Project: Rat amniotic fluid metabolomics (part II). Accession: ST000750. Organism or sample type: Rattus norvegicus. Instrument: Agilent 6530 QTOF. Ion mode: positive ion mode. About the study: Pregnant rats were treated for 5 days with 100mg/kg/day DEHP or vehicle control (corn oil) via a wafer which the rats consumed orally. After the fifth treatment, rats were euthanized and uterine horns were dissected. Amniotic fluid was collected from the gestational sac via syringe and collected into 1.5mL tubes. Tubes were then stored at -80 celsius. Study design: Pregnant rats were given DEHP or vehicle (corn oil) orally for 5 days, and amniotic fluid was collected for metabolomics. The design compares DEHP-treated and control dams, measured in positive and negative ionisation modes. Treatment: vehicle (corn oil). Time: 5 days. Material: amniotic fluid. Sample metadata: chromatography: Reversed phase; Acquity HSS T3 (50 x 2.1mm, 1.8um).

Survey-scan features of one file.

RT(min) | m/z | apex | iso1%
3.62 | 312.131 | 5.9e3 | 22
3.63 | 334.114 | 8.7e3 | 19
3.64 | 384.116 | 8.4e3 | 23
3.65 | 194.114 | 4.2e3 | -
3.67 | 144.986 | 1.8e3 | -
3.70 | 181.082 | 2.3e3 | -
3.71 | 140.072 | 3.6e3 | -
3.72 | 132.102 | 8.1e3 | -
3.72 | 201.044 | 5.5e3 | -
3.72 | 89.531 | 5.5e3 | -
3.72 | 98.536 | 2.6e3 | -
3.72 | 184.994 | 1.9e3 | -
3.74 | 197.129 | 3.0e3 | 20
3.74 | 87.029 | 1.9e3 | -
3.75 | 158.995 | 2.1e3 | -
3.76 | 59.050 | 4.3e3 | -
3.77 | 219.055 | 8.7e3 | 13
3.77 | 107.542 | 1.9e3 | -
3.77 | 130.003 | 1.9e3 | -
3.78 | 136.040 | 1.8e3 | -
3.81 | 131.524 | 2.1e3 | -
3.82 | 111.009 | 2.1e3 | -
3.86 | 461.215 | 4.1e3 | 26
3.86 | 136.058 | 2.3e3 | -
3.87 | 376.196 | 3.9e3 | 19
3.88 | 158.003 | 5.2e3 | -
3.89 | 185.128 | 4.6e3 | 18
3.90 | 158.996 | 2.2e3 | -
3.91 | 153.138 | 5.7e3 | 14
3.94 | 194.118 | 4.3e3 | -
3.95 | 129.979 | 2.7e3 | -
3.95 | 251.090 | 2.2e3 | -
3.95 | 170.990 | 1.8e3 | -
3.95 | 130.001 | 1.8e3 | -
3.96 | 178.122 | 2.1e3 | -
3.97 | 304.151 | 1.9e3 | 25
3.98 | 158.998 | 1.8e3 | -
4.00 | 178.121 | 1.9e3 | -
4.01 | 129.984 | 2.8e3 | -
4.01 | 178.085 | 2.2e3 | -
